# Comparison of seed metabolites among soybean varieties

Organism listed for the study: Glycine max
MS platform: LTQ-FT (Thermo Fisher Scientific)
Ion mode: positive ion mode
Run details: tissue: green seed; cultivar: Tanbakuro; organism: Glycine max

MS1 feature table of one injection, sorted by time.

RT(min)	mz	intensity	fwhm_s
42.69	541.281	2.2e3	69
42.69	721.445	2.0e3	62
42.69	738.493	1.8e3	37
42.69	1140.704	1.3e3	30
42.69	188.017	1.2e3	72
42.73	236.184	2.8e3	62
42.73	1123.734	1.7e3	25
42.73	780.604	1.7e3	81
42.73	685.499	1.2e3	62
42.73	781.531	1.2e3	37
42.73	710.507	1.1e3	27
42.73	741.526	8.3e2	20
42.77	1132.704	2.0e3	13
42.77	738.519	1.2e3	17
42.81	1125.685	2.9e3	42
42.81	737.534	1.9e3	49
42.81	1118.600	1.7e3	128
42.81	368.237	1.5e3	62
42.81	1133.796	1.3e3	47
42.81	117.589	1.2e3	114
42.81	702.472	9.0e2	23
42.86	1123.708	3.2e3	66
42.86	780.584	2.4e3	180
42.86	266.233	1.8e3	73
42.86	695.456	1.5e3	42
42.86	1132.663	1.4e3	47
42.86	810.874	1.3e3	44
42.86	449.266	1.1e3	30
42.86	685.514	9.6e2	22
42.90	368.242	2.1e3	74
42.90	1123.508	1.3e3	88
42.90	737.442	1.0e3	34
42.90	376.053	9.1e2	27
42.94	736.416	2.0e3	52
42.94	707.465	1.6e3	77
42.94	736.583	9.4e2	17
42.94	776.565	8.8e2	15
42.94	609.243	8.6e2	15
42.94	235.169	7.2e2	20
42.98	709.446	2.1e3	79
42.98	1494.517	1.9e3	15
42.98	693.384	1.2e3	59
42.98	249.206	1.0e3	20
43.02	736.438	1.8e3	74
43.02	609.268	1.8e3	59
43.02	810.893	1.3e3	27
43.02	709.499	1.1e3	24
43.06	381.036	2.4e3	104
43.06	464.278	1.6e3	17
43.06	1133.837	8.9e2	32
43.10	447.251	3.8e3	22
43.10	378.016	2.5e3	40
43.19	674.440	3.2e3	47
43.19	609.306	2.5e3	81
43.19	737.459	2.2e3	74
43.19	780.589	1.6e3	34
43.22	1102.618	1.9e3	99
43.22	613.469	1.6e3	27
43.22	1119.657	1.5e3	39
43.22	758.497	1.4e3	32
43.22	693.402	1.3e3	32
43.22	739.454	1.3e3	17
43.22	1119.604	1.2e3	37
43.22	1101.500	1.0e3	17
43.22	685.512	9.0e2	29
43.27	736.530	5.1e3	101
43.27	1118.774	3.6e3	49
43.27	937.531	1.8e3	59
43.27	955.529	1.3e3	54
43.27	382.030	1.3e3	32
43.27	368.246	1.1e3	62
43.27	736.567	9.4e2	62
43.31	736.456	4.4e3	87
43.31	756.555	1.7e3	62
43.31	308.001	1.4e3	47
43.31	1147.758	1.4e3	52
43.31	1140.747	1.2e3	47
43.31	368.256	1.2e3	32
43.31	687.496	1.1e3	44
43.35	776.582	1.9e3	39
43.35	1119.557	1.6e3	57
43.35	738.521	1.3e3	27
43.35	1102.828	9.4e2	34
43.39	613.471	3.7e3	44
43.39	955.581	1.4e3	37
43.39	610.260	1.2e3	46
43.39	775.455	1.2e3	57
43.39	1102.647	1.1e3	17
43.39	780.454	1.0e3	37
43.39	390.267	9.8e2	22
43.43	338.342	4.4e3	20
43.43	613.508	4.1e3	52
43.43	614.461	2.5e3	49
43.43	1118.600	1.6e3	64
43.43	429.373	1.3e3	29
43.47	654.510	3.5e3	49
43.47	954.675	1.7e3	42
43.47	304.640	1.7e3	67
43.47	306.742	1.4e3	64
43.47	937.628	1.0e3	34
43.47	610.247	9.2e2	22
43.51	376.019	2.7e3	25
43.51	1103.756	1.3e3	39
43.51	937.654	1.3e3	42
43.51	955.497	1.1e3	64
43.55	613.458	5.3e3	62
43.55	236.184	3.2e3	59
43.55	377.041	2.9e3	72
43.55	485.287	2.7e3	22
43.55	954.525	2.2e3	47
43.55	737.518	1.8e3	34
43.55	306.739	1.5e3	59
43.55	613.521	1.5e3	67
43.55	1102.537	1.5e3	74
43.55	776.499	1.4e3	67
43.55	380.027	1.3e3	94
43.55	693.470	1.2e3	96
43.55	380.014	1.2e3	27
43.55	1140.574	1.0e3	17
43.59	609.268	1.7e3	10
43.59	739.454	1.3e3	17
43.59	775.619	9.2e2	24
43.63	954.637	3.4e3	62
43.63	1118.641	2.9e3	258
43.63	775.560	2.8e3	57
43.63	954.556	2.6e3	51
43.63	613.432	2.4e3	37
43.63	775.518	2.3e3	54
43.63	613.445	2.0e3	54
43.63	306.735	1.8e3	67
43.63	710.500	1.6e3	37
43.67	786.601	2.0e3	62
43.67	684.466	1.5e3	12
43.67	614.473	1.4e3	54
43.67	775.477	1.3e3	57
43.67	609.229	1.2e3	89
43.71	775.497	2.6e3	59
43.71	954.494	2.0e3	67
43.71	559.353	2.0e3	65
43.71	655.512	1.9e3	40
43.71	772.512	1.5e3	27
43.71	709.501	1.2e3	20
43.71	550.829	1.1e3	27
43.71	117.589	9.5e2	20
43.75	1146.756	2.3e3	92
43.75	711.461	1.2e3	42
43.75	1118.902	9.6e2	17
43.80	378.016	2.9e3	37
43.80	954.658	1.7e3	54
43.80	599.409	1.6e3	40
43.80	1118.551	1.4e3	146
43.80	391.289	1.3e3	25
43.80	685.418	9.8e2	15
43.84	551.853	1.6e3	20
43.84	1465.033	1.4e3	20
43.84	1132.659	1.2e3	53
43.84	811.379	9.6e2	15
43.84	778.563	9.5e2	18
43.88	559.342	2.0e3	77
43.88	1119.817	2.0e3	40
43.88	810.440	1.4e3	182
43.88	685.499	1.2e3	50
43.88	559.362	9.8e2	20
43.88	780.605	8.7e2	20
43.88	610.259	8.5e2	40
43.92	613.471	2.1e3	25
43.92	1133.708	2.0e3	79
43.92	781.572	1.6e3	33
43.92	736.550	1.2e3	30
43.92	937.555	1.1e3	18
43.97	376.018	2.4e3	20
43.97	1119.780	2.2e3	135
43.97	778.580	1.3e3	30
43.97	1119.868	9.9e2	23
44.01	378.016	2.6e3	15
44.01	1119.558	1.5e3	33
44.01	775.605	1.1e3	23
44.05	540.947	3.3e3	92
44.05	380.022	1.5e3	84
44.05	1119.642	1.5e3	30
44.05	810.460	1.1e3	217
44.05	1139.529	1.0e3	33
44.09	338.333	1.3e3	43
44.09	728.524	1.0e3	15
44.09	380.047	1.0e3	33
44.13	1118.776	2.8e3	40
44.13	709.465	1.0e3	28
44.13	551.331	8.8e2	25
44.13	781.496	8.5e2	18
44.17	541.282	1.6e3	28
44.17	1140.702	1.5e3	71
44.17	810.393	1.2e3	38
44.17	266.232	1.2e3	23
44.17	198.185	9.5e2	20
44.22	338.326	9.6e2	15
44.26	810.349	1.2e3	13
44.26	379.032	1.0e3	15
44.26	1141.620	7.6e2	15
44.30	1132.640	8.5e2	18
44.34	379.038	4.4e3	46
